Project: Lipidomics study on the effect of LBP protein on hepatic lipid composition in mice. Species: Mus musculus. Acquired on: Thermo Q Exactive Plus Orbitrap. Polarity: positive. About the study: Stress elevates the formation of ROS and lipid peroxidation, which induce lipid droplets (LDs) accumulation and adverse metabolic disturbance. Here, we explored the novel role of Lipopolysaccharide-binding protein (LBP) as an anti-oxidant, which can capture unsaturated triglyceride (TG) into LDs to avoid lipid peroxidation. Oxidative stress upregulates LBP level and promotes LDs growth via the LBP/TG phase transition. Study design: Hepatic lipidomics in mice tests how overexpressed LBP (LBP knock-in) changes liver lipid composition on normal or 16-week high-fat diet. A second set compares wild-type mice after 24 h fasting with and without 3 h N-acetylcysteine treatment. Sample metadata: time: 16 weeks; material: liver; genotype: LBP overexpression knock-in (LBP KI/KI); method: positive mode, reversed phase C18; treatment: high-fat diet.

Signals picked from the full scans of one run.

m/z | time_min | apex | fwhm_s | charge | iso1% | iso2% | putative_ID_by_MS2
889.7296 | 16.34 | 2.7e6 | 5 | 1 | 41 | - |
912.8009 | 16.34 | 2.5e6 | 8 | 1 | 67 | - |
927.7443 | 16.38 | 2.8e7 | 8 | 1 | 70 | 24 |
980.8679 | 16.38 | 2.7e7 | 5 | 1 | 68 | 26 |
908.7733 | 16.38 | 1.7e7 | 5 | 1 | 66 | - | TG 55:7, C58H98O6 [M+NH4]+
951.8206 | 16.38 | 1.3e7 | 9 | 1 | 62 | 26 |
992.8694 | 16.38 | 1.1e7 | 5 | 1 | 64 | 25 |
1006.8851 | 16.38 | 1.0e7 | 5 | 1 | 65 | 31 |
900.7923 | 16.38 | 8.9e6 | 19 | - | - | - |
917.7035 | 16.38 | 7.1e6 | 8 | 1 | 60 | 33 |
230.6938 | 16.38 | 4.6e6 | 7 | 2 | 28 | - |
938.8133 | 16.38 | 3.4e6 | 7 | 1 | 51 | - |
943.7178 | 16.38 | 3.1e6 | 7 | 1 | 64 | - |
937.8006 | 16.38 | 3.0e6 | 5 | - | - | - |
1775.5099 | 16.38 | 3.0e6 | 5 | - | - | - |
1780.4669 | 16.38 | 2.6e6 | 7 | 1 | 144 | 97 |
896.7737 | 16.40 | 9.5e8 | 7 | 1 | 64 | - |
922.7888 | 16.40 | 4.1e8 | 7 | 1 | 66 | 31 |
901.7285 | 16.40 | 6.5e7 | 7 | 1 | 63 | - |
972.8055 | 16.40 | 3.4e7 | 5 | 1 | 70 | - | TG 60:10, C63H102O6 [M+NH4]+
966.8525 | 16.40 | 2.4e7 | 5 | 1 | 72 | 32 |
224.1900 | 16.40 | 1.1e7 | 7 | 2 | 20 | - |
224.4408 | 16.40 | 7.5e6 | 7 | - | - | - |
224.1971 | 16.40 | 5.4e6 | 4 | - | - | - |
1352.3754 | 16.40 | 3.9e6 | 4 | 1 | 86 | - |
998.8212 | 16.40 | 3.9e6 | 10 | 1 | 66 | 59 | TG 62:11, C65H104O6 [M+NH4]+
224.4478 | 16.40 | 3.6e6 | 4 | - | - | - |
977.7618 | 16.40 | 2.9e6 | 5 | 1 | 71 | - |
1351.3759 | 16.40 | 2.8e6 | 4 | - | - | - |
794.7263 | 16.42 | 4.0e7 | 5 | 1 | 48 | 14 |
934.7888 | 16.42 | 4.6e6 | 8 | 1 | 85 | - | TG 57:8, C60H100O6 [M+NH4]+
878.8194 | 16.42 | 3.2e6 | 8 | 1 | 85 | - |
820.7423 | 16.43 | 3.2e8 | 7 | 1 | 58 | 18 | TG 48:2, C51H94O6 [M+NH4]+
825.6979 | 16.43 | 1.4e7 | 5 | 1 | 64 | - |
890.8223 | 16.43 | 1.2e7 | 7 | 1 | 75 | 23 |
904.8347 | 16.43 | 1.2e7 | 7 | 1 | 76 | 21 |
205.1826 | 16.43 | 4.2e6 | 4 | - | - | - |
851.7132 | 16.45 | 5.7e7 | 6 | 1 | 67 | 18 | C53H96O6 [M+Na]+
1681.4408 | 16.45 | 8.5e6 | 5 | - | - | - |
867.6873 | 16.45 | 5.4e6 | 5 | 1 | 50 | - |
549.4901 | 16.45 | 5.3e6 | 7 | 1 | 43 | - |
877.8030 | 16.45 | 3.8e6 | 5 | - | - | - |
547.4748 | 16.45 | 3.1e6 | 5 | - | - | - |
846.7580 | 16.47 | 1.9e9 | 6 | 1 | 59 | 18 | TG 50:3, C53H96O6 [M+NH4]+
930.8517 | 16.47 | 5.3e7 | 6 | 1 | 65 | 21 |
916.8367 | 16.47 | 5.3e7 | 6 | 1 | 68 | 20 | C58H110NO6+
211.6864 | 16.47 | 2.5e7 | 6 | 2 | 17 | - |
211.9371 | 16.47 | 1.5e7 | 6 | - | - | - |
1677.4864 | 16.47 | 8.8e6 | 5 | - | - | - |
573.4902 | 16.47 | 8.5e6 | 6 | 1 | 40 | - |
211.6928 | 16.47 | 8.2e6 | 7 | - | - | - |
847.8567 | 16.47 | 7.4e6 | 6 | - | - | - |
1706.4469 | 16.47 | 5.0e6 | 5 | 1 | 157 | 99 |
887.7837 | 16.47 | 4.8e6 | 7 | - | - | - |
211.9435 | 16.47 | 4.7e6 | 6 | - | - | - |
575.5060 | 16.49 | 1.3e7 | 9 | 1 | 42 | - |
1701.4968 | 16.49 | 1.3e7 | 6 | 1 | 121 | 76 |
601.5218 | 16.49 | 6.5e6 | 7 | 1 | 44 | - | C39H70O5 [M+H-H2O]+
872.7735 | 16.51 | 3.1e9 | 7 | 1 | 61 | 20 |
942.8522 | 16.51 | 7.1e7 | 7 | 1 | 65 | 27 | C60H112NO6+
877.7284 | 16.51 | 6.9e7 | 7 | 1 | 64 | 23 |
956.8677 | 16.51 | 6.8e7 | 7 | 1 | 77 | 26 |
218.1901 | 16.51 | 4.1e7 | 6 | 2 | 18 | - |
218.4408 | 16.51 | 2.4e7 | 6 | - | - | - |
218.1968 | 16.51 | 1.7e7 | 7 | - | - | - |
902.8111 | 16.51 | 1.7e7 | 13 | 1 | 37 | - |
1727.5099 | 16.51 | 1.4e7 | 5 | 1 | 113 | 79 |
218.4475 | 16.51 | 9.6e6 | 7 | - | - | - |
929.8397 | 16.51 | 8.4e6 | 7 | - | - | - |
855.7462 | 16.51 | 7.6e6 | 6 | 1 | 69 | - | C55H98O6 [M+H]+
893.7035 | 16.51 | 6.4e6 | 7 | 1 | 79 | - |
599.5060 | 16.51 | 6.2e6 | 8 | - | - | - |
1732.4654 | 16.51 | 4.9e6 | 7 | 1 | 134 | 98 |
874.8793 | 16.51 | 4.2e6 | 5 | - | - | - |
914.8067 | 16.53 | 4.6e6 | 7 | - | - | - |
1753.5254 | 16.53 | 4.5e6 | 8 | 1 | 110 | 81 |
1758.4818 | 16.53 | 2.7e6 | 8 | - | - | - |
939.8146 | 16.53 | 2.6e6 | 7 | - | - | - |
910.7887 | 16.55 | 1.1e7 | 8 | 1 | 63 | - | TG 55:6, C58H100O6 [M+NH4]+
1018.8849 | 16.55 | 2.5e6 | 4 | - | - | - |
922.7890 | 16.57 | 1.2e9 | 4 | 1 | 64 | - |
896.7738 | 16.57 | 1.8e8 | 4 | 1 | 57 | - |
948.8049 | 16.57 | 1.4e8 | 7 | 1 | 74 | - |
927.7440 | 16.57 | 4.1e7 | 6 | 1 | 74 | - |
1006.8846 | 16.57 | 2.8e7 | 4 | 1 | 60 | - |
992.8685 | 16.57 | 2.4e7 | 6 | 1 | 75 | - |
230.6937 | 16.57 | 1.4e7 | 4 | - | - | - |
230.9445 | 16.57 | 8.8e6 | 4 | - | - | - |
975.8239 | 16.57 | 8.2e6 | 17 | - | - | - |
980.8665 | 16.57 | 6.8e6 | 5 | - | - | - |
953.7622 | 16.57 | 6.7e6 | 7 | 1 | 52 | - |
301.5413 | 16.57 | 5.3e6 | 9 | - | - | - |
966.8531 | 16.57 | 5.0e6 | 5 | - | - | - |
230.9517 | 16.57 | 5.0e6 | 4 | - | - | - |
902.7323 | 16.57 | 4.4e6 | 5 | - | - | - |
224.9515 | 16.57 | 2.8e6 | 7 | - | - | - |
968.8672 | 16.58 | 2.4e7 | 8 | - | - | - |
577.5210 | 16.58 | 5.2e6 | 8 | - | - | - | C37H69O4+
1779.5361 | 16.58 | 4.6e6 | 5 | - | - | - |
943.7187 | 16.58 | 4.0e6 | 5 | - | - | - |
